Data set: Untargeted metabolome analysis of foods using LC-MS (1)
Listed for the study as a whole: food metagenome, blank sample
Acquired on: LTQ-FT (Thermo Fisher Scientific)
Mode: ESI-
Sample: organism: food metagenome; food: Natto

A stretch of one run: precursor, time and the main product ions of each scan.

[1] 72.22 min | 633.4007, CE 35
strong (>30%): 615.5085 463.5305
medium (5-30%): 589.5452 573.5274 553.3425 535.3554 513.4827 511.4471 499.3904 457.4366 455.4675 409.4389 407.4085
weak (<5%): 602.6171 601.5674 532.4521 529.4476 525.5007 517.7010 515.5029 497.4466 491.5209 481.5746 451.6669 441.4744 437.4324 393.4458 391.3958

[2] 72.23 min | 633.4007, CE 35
strong (>30%): 616.3989 615.4492
medium (5-30%): 598.5748 590.4413 574.5295 573.8511 554.4008 553.4945 529.7769 513.6024 499.5748 481.5211 464.5073 463.4665 458.3812 457.4544 456.5317 455.4427 410.4960 409.4080 408.3726 407.4257
weak (<5%): 536.5742 535.6102 533.1252 512.4743 500.5065 451.1436

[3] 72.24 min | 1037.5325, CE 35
strong (>30%): 1021.5432 1020.4760 939.7410 938.5887 743.5964 742.5502 704.5199
medium (5-30%): 1017.5393 1009.2437 997.6541 996.7612 995.6385 937.4332 913.5365 912.7124 892.5842 851.6461 850.8015 850.0663 741.5426 703.4948 653.7151 652.7743 585.5562 584.3329 583.2543 516.2445 458.3181

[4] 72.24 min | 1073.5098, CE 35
strong (>30%): 1055.8129 1054.6311 1037.5039 1028.6222 887.2455
medium (5-30%): 1043.6055 1042.7892 1036.7080 1029.4740 1027.4146 1024.6038 994.5778 982.0074 974.8138 972.5066 963.3286 926.5425 893.1699 777.4083 760.6272 729.4413 727.3586 689.7468 677.6407 624.2729 423.1700
weak (<5%): 750.4108 593.1384

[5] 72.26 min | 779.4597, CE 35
strong (>30%): 509.5648
medium (5-30%): 617.5217 599.4732 581.4792 537.5057 441.4806 439.4907
weak (<5%): 761.5064 760.4252 735.7377 734.8784 717.5440 423.3608 407.3671 405.4747

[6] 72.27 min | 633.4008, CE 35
strong (>30%): 616.4280 615.4343
medium (5-30%): 590.5422 573.4665 553.5960 511.3853 499.5903 464.4373 463.4197 458.3662 457.3775 456.4340 455.5131 409.4714 408.4806 407.3782
weak (<5%): 574.6316 559.6353 554.5937 546.9002 536.6191 529.4946 518.6620 516.4597 513.5505 512.4909 500.5729 452.5421

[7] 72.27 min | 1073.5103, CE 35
strong (>30%): 1055.3186 1054.3615 1037.4181 1029.5256 935.5016
medium (5-30%): 1043.9661 1031.6442 1028.3699 1027.5629 984.6631 983.7883 951.5222 944.7203 876.8098 871.8885 842.6133 813.6283 746.5038 713.4439 679.2446 659.4131 634.6116 630.5119 612.2415 549.6063 477.3418 324.0522
weak (<5%): 875.7145

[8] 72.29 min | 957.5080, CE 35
strong (>30%): 939.6242 926.7195 913.4465 895.6857 866.5412
medium (5-30%): 942.3077 934.9818 933.8508 927.5139 923.4545 912.8056 905.2238 891.3327 882.2863 879.5284 875.9836 868.8271 827.6254 823.6857 814.4085 778.9096 733.2639 727.2581 615.5081 597.5558 523.4147 497.9067 391.1218

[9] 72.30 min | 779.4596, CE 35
strong (>30%): 509.5189
medium (5-30%): 617.4735 599.5709 581.4968 537.5022 439.4797
weak (<5%): 761.5544

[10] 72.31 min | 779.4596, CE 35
strong (>30%): 510.4791 509.4632
medium (5-30%): 617.5347 600.5408 599.4882 581.4847 441.4942 440.5196 439.4083
weak (<5%): 762.4538 750.4500 736.6032 735.7037 618.5484 582.2899 538.5010 537.5510 442.4144 423.5104 279.2570

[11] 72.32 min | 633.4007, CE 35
strong (>30%): 616.5023 615.4997
medium (5-30%): 574.4893 573.4095 553.5577 514.7001 511.4637 481.5710 464.4446 463.4487 458.4760 457.7262 456.6811 455.5157 410.4969 407.4843
weak (<5%): 619.3848 590.4880 554.4666 535.6828 533.9102 522.3973 512.4561 500.7145 499.3531 491.5564 462.6738 421.3650

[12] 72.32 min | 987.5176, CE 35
strong (>30%): 970.5933 944.6998 943.4810 925.6844 888.2988 881.6479 880.6281 862.7013 826.1654 778.5494 746.7285 741.5997 739.5219 714.3941 683.3779 615.4938 546.2244 528.4947
medium (5-30%): 957.6484 939.4073 908.6432 873.4745 832.9257 798.7524 784.4484 743.6996 614.4891 581.1783

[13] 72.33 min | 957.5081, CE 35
strong (>30%): 939.6772 938.7998 913.5930 891.0262 525.5217
medium (5-30%): 933.8655 926.8126 926.0760 912.6674 899.4704 898.0530 891.8396 829.7471 828.6616 795.4808 758.6917 664.3441 634.5405 614.6973 597.4441 595.4529 582.6088 541.7201 530.4928 463.4868 441.0221 393.2479 375.2948

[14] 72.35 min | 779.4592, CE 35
strong (>30%): 509.4643
medium (5-30%): 617.5153 599.5330 581.3565 537.3902 439.5309
weak (<5%): 761.4193 735.5294 717.3860 499.2612

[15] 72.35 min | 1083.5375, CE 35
strong (>30%): 1064.7026 1059.5930 1039.8085 1038.6335 1034.8074 1021.3777 1010.3240 952.5585 948.4384 892.4530 795.3486 586.2535
medium (5-30%): 1065.8232 1060.9828 1040.5835 1024.8171 983.4669 942.8362 941.6057 913.1467 890.4510 864.3137 828.3546 816.5984 743.7979 669.3788 594.4906 364.3850

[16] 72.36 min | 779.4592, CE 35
strong (>30%): 510.4698 509.4627
medium (5-30%): 618.5773 600.4071 599.4674 581.3841 441.4864 440.4756 439.4711
weak (<5%): 736.6791 718.5467 617.4705 582.3954 538.5625 537.6825 431.4739 407.4462 279.1754

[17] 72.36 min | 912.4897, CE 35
strong (>30%): 868.4899
weak (<5%): 894.6567 893.5236 615.5544

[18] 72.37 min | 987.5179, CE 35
strong (>30%): 971.1019 969.8582 965.9343 952.5288 944.5934 943.7944 925.7283 922.1598 887.8839 823.6882 663.2080
medium (5-30%): 958.0127 956.3223 949.2128 942.1543 920.3087 912.6344 909.3851 862.3649 859.1160 791.3550 774.3970 759.5786 690.4917 622.1691 591.5942 558.7083 331.2784

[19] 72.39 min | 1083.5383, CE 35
strong (>30%): 1065.6964 1065.0377 1039.8013 1030.1155 995.4547 918.6960 917.7856 819.7860 554.3615
medium (5-30%): 1061.5413 1052.8220 1036.9241 1035.6840 1021.5872 1020.5995 1007.3556 941.8541 939.4711 919.4421 909.3141 837.1819 815.1420 811.6753 739.8740 646.4655 620.3647 608.0560 574.7476

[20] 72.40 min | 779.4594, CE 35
strong (>30%): 510.4935 509.4788
medium (5-30%): 617.5406 600.4813 599.4821 581.3492 440.4836 439.3628
weak (<5%): 762.4784 736.6135 618.6327 582.5700 538.4935 537.5535 511.4191 442.4820 423.3242 405.1909

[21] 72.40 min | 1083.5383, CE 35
strong (>30%): 1066.5283 1062.6040 408.3159
medium (5-30%): 1067.3513 1065.5914 1053.7437 1039.7413 1023.7157 1021.2529 1015.6118 915.6486 910.6586 899.0724 857.3955 829.4462 818.2432 771.4612 749.3655 697.4214 675.4944 672.5712 666.2894 657.6624 640.2263 633.6215 629.2692 573.4006 383.3769

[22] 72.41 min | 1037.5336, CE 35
strong (>30%): 1019.5094 1018.7844 937.5826 741.4878
medium (5-30%): 995.3442 992.7805 911.5535 895.2241 893.7465 891.3865 873.5582 865.6154 849.5205 747.6384 703.5128 651.7484 583.5641 563.4086 457.4962
weak (<5%): 1004.1687 975.3875 931.7843 919.4443 736.4098 689.5532 649.5208 481.3705 437.3156

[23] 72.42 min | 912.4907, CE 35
strong (>30%): 868.5075
weak (<5%): 894.5298 893.4935 615.4833 525.5957

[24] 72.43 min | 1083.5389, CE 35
strong (>30%): 1065.7732 1052.6571 1039.7173 1038.5975 964.2314 897.1206 419.4697
medium (5-30%): 1064.1560 1051.5524 1045.8879 1035.5105 1009.9995 970.6904 967.3059 918.3989 908.5840 879.7041 780.7498 726.5905 724.1761 722.7185 715.6187 700.3712 613.6839 605.4966 497.7770 496.3070 443.4753

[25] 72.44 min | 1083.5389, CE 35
strong (>30%): 1074.7866 1066.6959 1065.4800 1040.1141 984.6826 942.6105 894.6229 854.0474 657.3597
medium (5-30%): 1067.7012 1062.4279 1061.5698 1053.7557 1052.6858 1041.9167 980.3654 964.5049 941.6487 910.9501 909.8762 871.8328 737.5743 697.5391 688.5596 621.7201 617.6962 548.5099 362.2112

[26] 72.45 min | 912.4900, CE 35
strong (>30%): 868.4810
weak (<5%): 894.5105 893.5386 850.4508 849.4247 703.5909 616.5856 615.5203 525.6323 457.5023

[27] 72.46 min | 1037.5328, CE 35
strong (>30%): 1019.5883 937.6036
medium (5-30%): 1018.4978 993.6111 992.5975 953.7461 945.4966 928.0537 920.5896 911.8234 894.0624 891.5739 849.5824 759.4286 741.5601 717.0581 711.6670 703.4406 693.4744 669.1276 653.3744 651.5699 594.1697 583.3841 581.3427 571.5065 563.1029 468.3529

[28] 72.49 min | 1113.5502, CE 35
strong (>30%): 1095.6284 1068.5637 1054.9509 996.6553 981.4001 947.3943
medium (5-30%): 1092.3558 1083.0740 1069.8257 1069.2230 1067.7146 1053.3412 1038.6055 995.8618 967.2896 918.1121 882.5635 862.6021 845.4005 838.1448 808.2948 784.7489 775.6049 754.6279 722.0577 689.7053 668.7931 574.3759

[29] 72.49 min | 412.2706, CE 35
strong (>30%): 368.2610
medium (5-30%): 369.3982
weak (<5%): 394.3172 370.4356 311.2912 173.0244

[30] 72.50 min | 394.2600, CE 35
strong (>30%): 350.2795
weak (<5%): 337.3145 332.3839

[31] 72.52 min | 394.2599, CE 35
strong (>30%): 350.2816
weak (<5%): 332.3837 281.2211

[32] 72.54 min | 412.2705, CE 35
strong (>30%): 368.2589
medium (5-30%): 369.3833
weak (<5%): 394.3672 370.4075 311.3863 283.3561

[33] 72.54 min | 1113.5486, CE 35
strong (>30%): 1095.5459 1069.6365 996.0529 982.4993 981.1735 977.9434
medium (5-30%): 1098.5898 1094.6985 1082.6371 1077.4343 1068.7307 1064.4695 1042.2745 1037.6538 998.6805 989.5059 987.0654 951.5636 932.6307 912.4525 902.7053 882.8307 817.6703 716.6681 704.5048 653.4767 613.3948 539.4752

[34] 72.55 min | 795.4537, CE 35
strong (>30%): 777.1523 751.6777 750.5517 615.5093 437.2816
medium (5-30%): 771.0790 759.3427 749.3881 735.1247 731.9896 714.5838 695.3995 664.6519 633.5497 582.3705 570.2131 559.7373 527.4108 525.5796 457.4509 455.5445 449.1844 438.1832 366.3016 329.1509 327.2741 303.9853 241.2795

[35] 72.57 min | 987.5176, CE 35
strong (>30%): 943.6584 942.5664 912.4557
medium (5-30%): 969.6422 968.8784 957.7045 928.7697 925.8745 921.2760 898.8408 887.5862 871.3079 858.7051 773.3578 767.2633 725.2472 691.2063 681.4754 677.4916 657.2277 653.2249 643.5435 627.3113 613.6032 612.6001 579.5035 536.7788 358.3622

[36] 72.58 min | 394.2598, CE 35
strong (>30%): 350.2782
weak (<5%): 332.3563 293.3335 281.2753

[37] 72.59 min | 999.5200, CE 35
strong (>30%): 981.5365 977.3075 969.7290 963.3784 955.6136 895.5787
medium (5-30%): 968.5845 967.5210 954.9083 933.7017 923.6421 898.6304 868.9125 850.4996 834.6423 825.7449 805.7988 798.8413 766.2367 729.7965 697.3530 679.5413 666.3741 569.6476 499.9534 447.2684 405.0320 392.1227

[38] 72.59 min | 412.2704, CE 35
strong (>30%): 368.3145
medium (5-30%): 369.4033
weak (<5%): 394.4640 370.4034 311.3211 173.0730

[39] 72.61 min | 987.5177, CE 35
strong (>30%): 972.0140 969.1575 943.7438 943.0292 862.7804
medium (5-30%): 957.7482 941.2721 911.6099 891.2727 887.4550 886.5975 874.2792 870.7709 857.5903 841.6089 812.8174 807.3838 783.2800 758.6078 741.3722 728.8954 721.2611 661.2058 653.6295 591.6390 547.2407 515.7542 423.1955

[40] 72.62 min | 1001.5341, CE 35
strong (>30%): 983.5697 982.7793 967.6793 957.4525 900.5447
medium (5-30%): 978.9429 972.7205 970.8899 965.3044 955.4594 941.6849 923.6461 914.7115 908.8456 897.5571 872.7037 868.8499 858.7761 847.4581 781.7783 673.7964 606.3735 603.4554 540.4479 503.4717 450.2684 446.0843 395.4333

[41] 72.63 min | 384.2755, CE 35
strong (>30%): 366.3892 353.2988 340.2605
medium (5-30%): 354.2995 352.3343 272.0859 255.2410 198.2516
weak (<5%): 348.4174 339.2924 321.1873 283.3479 240.0905 226.0817 202.1731 199.0698 127.9594

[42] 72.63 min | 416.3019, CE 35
strong (>30%): 372.3187
weak (<5%): 315.4057

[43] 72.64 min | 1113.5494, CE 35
strong (>30%): 1069.4279 947.7207 943.9604 939.2375 859.2273
medium (5-30%): 1094.6522 1091.5880 1090.5072 1083.8701 1077.4089 1075.4891 1066.0785 1039.4497 1000.0635 998.5919 983.9091 981.1558 932.7792 900.6276 884.7089 845.7931 837.6619 801.1329 786.4285 781.3536 681.1733 642.4072 627.4540

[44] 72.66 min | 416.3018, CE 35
strong (>30%): 372.3455
weak (<5%): 315.3072

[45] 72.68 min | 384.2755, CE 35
strong (>30%): 366.3072 353.4195 340.2759
medium (5-30%): 365.2016 354.3503 272.1692 255.3146 228.2607
weak (<5%): 341.2580 322.1615 296.0782 269.1737 237.2834 226.2051 201.9493 128.0067

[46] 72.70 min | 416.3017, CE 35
strong (>30%): 372.3482
weak (<5%): 315.4187

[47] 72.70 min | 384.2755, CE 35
strong (>30%): 366.3258 353.3018
medium (5-30%): 365.2765 354.3271 340.4196 339.7002 272.2253 255.2514 228.2353
weak (<5%): 348.3633 347.2828 337.6557 336.3536 323.7382 320.7202 311.2130 296.1327 293.2942 269.3154 202.1223 198.1976 180.0367 170.0628 143.1002 129.8749 128.0397

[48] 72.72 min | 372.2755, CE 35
strong (>30%): 354.3887 328.2261 326.3536
medium (5-30%): 353.2451 342.3588 341.3772 311.3168 297.2417 214.1495 187.0931 184.1009 156.1676
weak (<5%): 355.2138 339.0467 334.3029 329.0492 312.1779 309.7872 300.2842 188.1385 185.0603 171.1156 169.9904 169.0832 145.0861 141.1554 129.9698 127.0700

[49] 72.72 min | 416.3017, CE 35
strong (>30%): 372.3928
medium (5-30%): 373.3633
weak (<5%): 315.4078

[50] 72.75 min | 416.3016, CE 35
strong (>30%): 372.4300
medium (5-30%): 373.3491
weak (<5%): 315.4811

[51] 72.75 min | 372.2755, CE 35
strong (>30%): 354.4164 353.4175 328.3629 326.3339
medium (5-30%): 341.3472 310.3399 308.2763 297.2482 214.1959 188.0679 184.1327
weak (<5%): 342.2898 324.3557 315.2781 292.3407 277.0455 213.1914 212.1996 187.0179 171.1519 169.0161 167.9493 156.1202 145.0658 143.9091 126.9595 125.1380 118.0446
